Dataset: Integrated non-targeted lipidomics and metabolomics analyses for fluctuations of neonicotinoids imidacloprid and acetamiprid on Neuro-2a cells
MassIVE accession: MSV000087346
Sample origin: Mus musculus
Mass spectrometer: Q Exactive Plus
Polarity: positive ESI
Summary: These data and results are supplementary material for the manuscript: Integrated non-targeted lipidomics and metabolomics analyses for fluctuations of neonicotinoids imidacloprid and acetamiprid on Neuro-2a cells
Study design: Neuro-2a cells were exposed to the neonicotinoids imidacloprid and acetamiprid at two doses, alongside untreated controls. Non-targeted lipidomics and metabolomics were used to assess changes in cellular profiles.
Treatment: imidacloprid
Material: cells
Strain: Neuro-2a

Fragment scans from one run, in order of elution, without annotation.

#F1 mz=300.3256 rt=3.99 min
268.2637:100 269.2670:21 282.2793:14

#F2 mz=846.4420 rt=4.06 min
98.1060:7 99.0441:5 119.0859:100 120.0888:5 135.0806:37 184.0732:6 303.8703:4 399.1597:6 437.1951:14

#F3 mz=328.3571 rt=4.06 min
58.0667:18 74.0617:4 98.9847:36 99.0922:9 268.2639:100 328.3568:47

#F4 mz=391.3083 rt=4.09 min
71.0863:5 149.0236:39 294.2795:100 295.2828:18 330.2560:8

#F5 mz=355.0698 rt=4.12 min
73.0476:11 91.0580:100 105.0737:5 114.0738:31 268.9785:13 280.3002:11 285.0100:50 286.0103:10 294.2795:12 303.0205:16 308.9004:13 316.2773:7 318.2741:7 355.0704:10

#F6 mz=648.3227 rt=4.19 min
69.0343:96 87.0447:4 155.0704:100

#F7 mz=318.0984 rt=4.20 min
91.0548:10 282.3158:100 283.3191:14

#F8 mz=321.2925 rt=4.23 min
282.3159:100 283.3192:23 284.3225:8 321.2921:5

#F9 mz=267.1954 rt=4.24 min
57.0707:21 67.0550:15 69.0707:18 71.0863:16 81.0706:34 83.0862:25 95.0861:44 97.1017:25 109.1016:35 119.0858:32 121.1015:18 123.1171:20 133.1015:18 221.1899:32 225.1850:100 239.2007:20 249.1851:54 267.1988:75

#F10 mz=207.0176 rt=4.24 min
115.9644:89 129.9800:10 133.9749:100 147.9904:7 149.0235:4 150.0269:8 156.9908:59 165.9911:6 171.0064:5 184.0018:24 189.1640:6 207.0176:10

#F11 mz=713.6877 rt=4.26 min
296.2951:100 297.2989:17 357.3478:14

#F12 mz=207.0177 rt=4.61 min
115.9645:97 129.9800:9 133.9749:100 147.9904:5 150.0270:5 156.9909:51 165.9912:6 184.0019:24 207.0177:9

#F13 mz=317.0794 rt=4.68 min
131.0004:15 196.9746:29 214.9851:49 219.9905:100 220.9940:9 235.0265:7 238.0010:80 239.0040:6 253.0371:31 261.0171:17 271.0477:43 272.0505:5 276.0532:54 277.0563:7 282.3157:24 294.0638:31 295.0671:4 317.0815:8

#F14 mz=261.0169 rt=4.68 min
91.0548:5 129.0185:7 130.0220:4 196.9745:56 197.9780:4 214.9850:100 215.9882:8 219.9904:75 220.9934:7 238.0010:71 239.0041:6 261.0171:15

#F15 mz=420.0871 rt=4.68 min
105.0339:10 149.0235:8 235.9774:45 236.9834:11 253.9879:67 254.9898:8 258.9935:9 266.9591:8 277.0040:8 281.9829:7 292.0400:100 293.0429:22 307.9620:10 310.0505:43 311.0527:7 315.0559:19 316.0594:5 333.0664:6

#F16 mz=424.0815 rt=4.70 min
57.0707:19 105.0339:10 149.0235:100 150.0266:7 199.9769:5 221.9611:28 236.0302:7 237.0217:20 239.9718:49 245.1536:6 253.9878:7 255.0325:6 262.9879:28 266.9588:13 278.0229:11 285.1852:7 296.0341:8 319.0503:7

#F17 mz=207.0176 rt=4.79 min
113.9640:4 115.9643:100 129.9799:7 131.9744:5 133.9747:92 149.0234:6 150.0267:11 156.9906:38 165.9909:6 184.0016:25 207.0174:6

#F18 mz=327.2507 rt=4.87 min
89.0587:1 95.0845:1 98.9830:19 99.0905:12 100.0745:6 117.1008:4 174.9922:2 187.1119:1 268.2635:7 269.2676:1 282.2788:1 296.2948:23 297.2982:4 299.3061:1 310.3109:5 327.2511:100

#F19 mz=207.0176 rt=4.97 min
115.9643:100 129.9799:7 133.9747:89 150.0268:6 156.9907:37 165.9911:6 184.0017:22 207.0175:6

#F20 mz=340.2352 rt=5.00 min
57.0707:4 121.1014:5 147.1169:5 175.1118:11 283.1693:100 284.1726:23 296.2947:4

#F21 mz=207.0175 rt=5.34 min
115.9643:100 129.9799:5 133.9747:82 156.9906:31 165.9910:5 184.0017:22 207.0175:5

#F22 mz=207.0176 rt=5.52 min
115.9644:100 129.9799:6 133.9748:79 156.9907:28 165.9910:5 184.0017:22 207.0175:5

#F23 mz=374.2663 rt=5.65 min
294.2794:12 312.2897:65 313.2932:14 346.2718:39 347.2757:7 356.2560:5 374.2660:100

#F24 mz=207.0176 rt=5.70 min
115.9644:100 129.9800:5 133.9748:76 156.9907:26 165.9910:5 184.0017:22 207.0175:4

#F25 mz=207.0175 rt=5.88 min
115.9644:100 129.9799:5 133.9748:70 156.9907:23 165.9910:5 184.0017:21 207.0176:4

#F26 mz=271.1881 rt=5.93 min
57.0707:1 71.0863:1 83.0861:1 95.0861:1 100.0761:1 102.0917:1 109.1016:1 121.0652:1 123.1170:1 124.0869:1 135.1174:1 155.9750:1 158.1541:2 230.1400:1 240.2323:1 254.2482:2 271.1879:100

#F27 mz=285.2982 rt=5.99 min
116.1074:7 116.9722:16 130.1228:3 233.9001:41 234.8999:6 235.8954:6 238.8790:13 243.8844:3 251.9108:7 256.8892:6 256.9163:6 261.8949:20 262.8951:4 263.8911:3 279.9059:3 285.2982:100

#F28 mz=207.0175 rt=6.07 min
115.9644:100 129.9800:4 133.9748:69 156.9908:22 165.9911:5 184.0018:20

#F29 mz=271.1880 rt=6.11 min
57.0707:1 71.0863:1 81.0706:1 83.0863:1 95.0860:1 97.1017:1 109.1017:1 123.1170:1 148.0869:1 152.9833:1 158.1539:1 230.1401:1 240.2327:1 247.8712:1 254.2479:1 271.1880:100

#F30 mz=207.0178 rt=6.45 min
115.9644:100 133.9749:48 156.9908:14 165.9912:4 184.0018:18

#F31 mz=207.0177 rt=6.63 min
115.9644:100 133.9749:47 156.9908:13 165.9911:4 184.0018:17

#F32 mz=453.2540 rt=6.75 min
55.9353:12 72.9379:9 90.9484:13 108.9588:9 151.9770:18 169.0475:9 226.8939:17 285.8156:13 308.8077:12 318.7924:36 325.8114:13 334.8077:9 336.8029:100 354.8130:10 357.2093:27 359.8185:37 381.8006:13 426.7986:10

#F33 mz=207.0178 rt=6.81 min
115.9645:100 133.9749:45 156.9909:13 165.9913:4 184.0019:16

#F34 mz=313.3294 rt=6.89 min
256.2637:100 257.2671:19

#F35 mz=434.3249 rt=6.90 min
80.9485:5 98.1077:9 251.0470:26 252.0498:5 351.2501:5 388.2780:7 388.3173:54 388.3565:100 389.3206:10 389.3639:25

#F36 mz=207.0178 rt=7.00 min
115.9644:100 133.9749:45 156.9908:12 165.9911:5 184.0018:17

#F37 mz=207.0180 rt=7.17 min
115.9645:100 133.9749:43 156.9908:12 165.9912:5 184.0018:17

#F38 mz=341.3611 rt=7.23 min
256.2638:100 257.2672:18 341.3606:16

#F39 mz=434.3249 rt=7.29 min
80.9486:12 90.9773:9 251.0464:9 351.2521:6 388.2802:11 388.3188:100 388.3579:40 389.3208:22 389.3613:6 393.2975:7 434.3246:32

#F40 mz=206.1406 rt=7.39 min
113.9641:13 115.9644:100 131.9745:9 133.9749:53 149.0235:6 156.9908:16 165.9911:5 184.0018:19

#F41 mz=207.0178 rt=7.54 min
115.9644:100 133.9748:47 156.9908:12 165.9911:5 184.0018:17

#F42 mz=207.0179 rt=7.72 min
115.9644:100 133.9748:49 156.9908:14 165.9911:5 184.0018:18

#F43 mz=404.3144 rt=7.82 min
69.0701:8 80.9484:9 90.9773:9 285.8154:21 308.8083:10 309.8153:15 318.7919:33 328.0141:28 332.8320:8 336.8025:100 337.8043:8 350.8175:8 354.8124:16 358.3082:69 359.3110:13 359.8181:63 360.3235:14 404.3195:11

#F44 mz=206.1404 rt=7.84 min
113.9640:14 115.9643:100 131.9744:9 133.9747:57 149.0234:6 156.9907:16 165.9910:6 184.0016:19

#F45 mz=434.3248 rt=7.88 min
80.9486:16 82.9455:7 89.0603:7 90.9773:26 251.0465:7 351.2514:10 388.2797:12 388.3185:100 388.3575:53 389.3202:19 389.3614:10 434.3240:29

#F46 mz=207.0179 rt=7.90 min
115.9645:100 133.9749:51 156.9909:14 165.9912:4 184.0019:18

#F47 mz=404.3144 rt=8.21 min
80.9486:8 89.0603:8 90.9772:12 285.8158:22 308.8083:9 309.8155:14 318.7920:32 328.0142:34 332.8324:9 336.8026:100 337.8032:7 350.8182:7 354.8138:14 358.3081:86 359.3109:16 359.8183:56 381.7998:7 404.3191:14

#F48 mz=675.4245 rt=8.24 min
75.0432:2 75.0480:5 80.9485:1 86.0969:2 90.9773:1 98.1048:2 184.0735:26 185.0772:1 419.1822:2 675.4236:100

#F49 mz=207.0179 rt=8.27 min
115.9644:100 133.9748:52 156.9907:14 165.9910:5 184.0017:18

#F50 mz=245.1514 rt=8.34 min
97.0766:23 107.9672:26 109.0764:30 110.0717:34 112.0874:25 122.0716:22 136.0869:36 137.0822:21 148.0869:25 161.0820:27 162.1023:36 163.0977:38 187.0980:29 202.1091:40 203.1295:36 204.1247:31 228.1252:31 245.1554:100

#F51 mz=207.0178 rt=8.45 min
115.9644:100 133.9748:57 156.9907:18 165.1134:4 165.9910:5 184.0017:18

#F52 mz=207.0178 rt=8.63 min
115.9644:100 133.9748:61 156.9908:19 165.9911:5 184.0018:19

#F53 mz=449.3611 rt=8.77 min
80.9486:8 90.9773:23 107.9672:8 158.9644:10 308.8079:18 318.7928:8 326.8185:16 336.8033:21 337.2356:12 349.8347:10 356.2924:23 358.3086:60 359.8189:14 360.3235:21 365.2315:7 402.3004:19 404.3149:43 449.3634:100

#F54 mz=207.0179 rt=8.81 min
115.9644:100 133.9748:64 156.9908:20 165.1134:5 165.9911:5 184.0018:19

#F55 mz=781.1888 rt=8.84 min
86.0971:12 90.9773:4 91.0580:11 114.0738:6 146.9819:16 184.0736:100 185.0771:6 299.0605:4 301.0592:6 357.0681:6 361.0268:7 362.0249:4 781.1882:45

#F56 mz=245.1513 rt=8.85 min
95.0610:23 107.9672:42 109.0765:28 110.0717:36 112.0873:31 122.0716:30 136.0870:37 137.0822:27 148.0870:29 161.0821:29 162.1024:36 163.0978:40 187.0980:38 202.1090:42 203.1293:43 204.1247:40 228.1253:31 245.1513:100

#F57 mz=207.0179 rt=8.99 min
115.9644:100 133.9748:64 148.0869:4 156.9908:22 165.1134:6 165.9910:5 184.0017:19

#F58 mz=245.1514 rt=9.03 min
97.0766:22 107.9672:43 109.0765:26 110.0717:31 112.0874:23 122.0717:24 136.0871:37 137.0823:24 148.0869:26 161.0823:26 162.1025:34 163.0979:38 187.0982:31 202.1092:39 203.1294:37 204.1248:34 228.1254:26 245.1552:100

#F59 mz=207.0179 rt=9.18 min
112.0874:4 115.9644:100 129.9799:4 133.9748:64 148.0869:5 156.9908:22 165.1135:6 165.9911:5 184.0018:20 189.1136:5

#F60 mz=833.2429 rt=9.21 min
86.0970:7 91.0580:36 114.0737:18 167.0556:27 184.0736:100 225.0432:14 239.0951:40 240.0957:7 285.0097:17 299.0619:46 300.0623:11 303.0205:6 344.9767:7 355.0701:29 356.0710:10 359.0286:21 373.0809:6 418.9960:6

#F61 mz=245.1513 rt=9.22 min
95.0609:23 107.9672:43 109.0765:30 110.0717:33 112.0873:27 124.0872:25 136.0870:39 137.0822:25 148.0870:29 161.0823:27 162.1025:42 163.0977:41 187.0980:32 202.1091:40 203.1293:41 204.1246:38 228.1253:36 245.1551:100

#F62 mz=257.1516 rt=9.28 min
109.0766:34 110.0718:47 122.0718:34 134.0715:33 136.0871:41 137.0825:31 148.0870:41 149.0822:43 161.0823:31 163.0978:31 173.0823:36 175.0980:61 176.0932:33 214.1089:58 215.1048:39 215.1294:36 216.1269:54 257.1520:100

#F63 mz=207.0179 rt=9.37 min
112.0873:4 115.9644:100 129.9799:4 133.9748:68 148.0869:5 150.1026:4 156.9908:25 165.1134:6 165.9911:5 184.0017:20 189.1136:4 207.0176:4

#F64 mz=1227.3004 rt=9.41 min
86.0975:5 90.9772:5 91.0579:9 146.9819:15 167.0563:8 226.9524:7 285.0112:5 287.0090:5 299.0634:6 301.0613:6 355.0719:6 357.0702:5 358.0692:5 359.0294:6 360.0293:6 361.0265:10 362.0270:4 1227.2996:100

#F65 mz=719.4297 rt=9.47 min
86.0970:5 90.9772:4 95.0862:5 109.1017:4 158.9641:4 184.0737:100 226.9517:5 242.9260:6 497.2794:8 498.2836:18 719.4299:40

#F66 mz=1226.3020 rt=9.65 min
91.0580:16 98.1084:11 114.0737:11 146.9826:11 167.0556:14 285.0093:13 287.0080:9 299.0624:13 300.0628:12 301.0591:11 355.0706:13 356.0702:11 357.0681:16 359.0289:19 360.0299:16 361.0258:18 362.0253:11 1226.3037:100

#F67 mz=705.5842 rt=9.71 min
86.0971:5 90.9772:10 98.1077:5 158.9645:7 184.0737:100 185.0774:6 219.1749:6 226.9516:6 257.0941:5 495.2677:5 705.5838:72

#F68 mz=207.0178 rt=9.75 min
112.0874:5 115.9644:100 124.0872:4 129.9800:5 133.9748:70 148.0869:5 150.1026:4 156.9908:25 165.1134:7 165.9911:6 184.0018:20 189.1137:6 207.0177:4

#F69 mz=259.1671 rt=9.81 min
97.0765:35 109.0765:43 110.0717:71 112.0874:54 122.0717:35 124.0873:40 136.0871:62 148.0868:43 149.0822:46 150.1025:36 151.0978:52 175.0980:71 177.1135:49 201.1141:37 216.1248:61 217.1203:57 218.1425:37 259.1667:100

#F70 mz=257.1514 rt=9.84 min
109.0766:38 110.0718:50 120.9875:39 122.0716:41 134.0714:39 136.0870:41 148.0869:46 149.0823:48 173.0822:46 174.1025:35 175.0980:74 176.0928:39 199.0980:34 214.1093:68 215.1050:42 215.1294:36 216.1264:61 257.1525:100

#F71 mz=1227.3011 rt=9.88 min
91.0580:7 114.0741:4 146.9816:9 167.0562:4 226.9517:6 285.0113:5 287.0092:4 299.0618:6 300.0638:4 301.0586:6 355.0721:4 356.0734:4 357.0688:7 359.0307:6 360.0304:6 361.0277:10 362.0296:4 1227.3025:100

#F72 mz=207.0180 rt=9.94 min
112.0874:4 115.9645:100 124.0873:4 129.9800:5 133.9749:70 148.0869:5 150.1027:4 156.9909:24 165.1136:8 165.9913:5 184.0019:21 189.1138:6 207.0179:5

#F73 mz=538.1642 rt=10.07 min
91.0580:35 149.0450:12 167.0556:79 168.0560:21 169.0518:9 223.0634:9 239.0950:13 240.0958:9 299.0620:100 300.0624:94 301.0594:59 302.0598:8 344.9762:16 345.9769:22 346.9743:14 360.0292:11 416.0376:9 417.0352:8

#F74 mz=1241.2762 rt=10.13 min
86.0972:23 90.9774:9 98.1073:48 146.9819:100 158.9649:5 162.9570:5 226.9520:33 245.0092:5 389.1253:5 498.5911:5 549.4872:5 571.4687:28 572.4730:8 575.5042:5 597.4879:16 627.5349:7 695.4590:9 754.5338:7
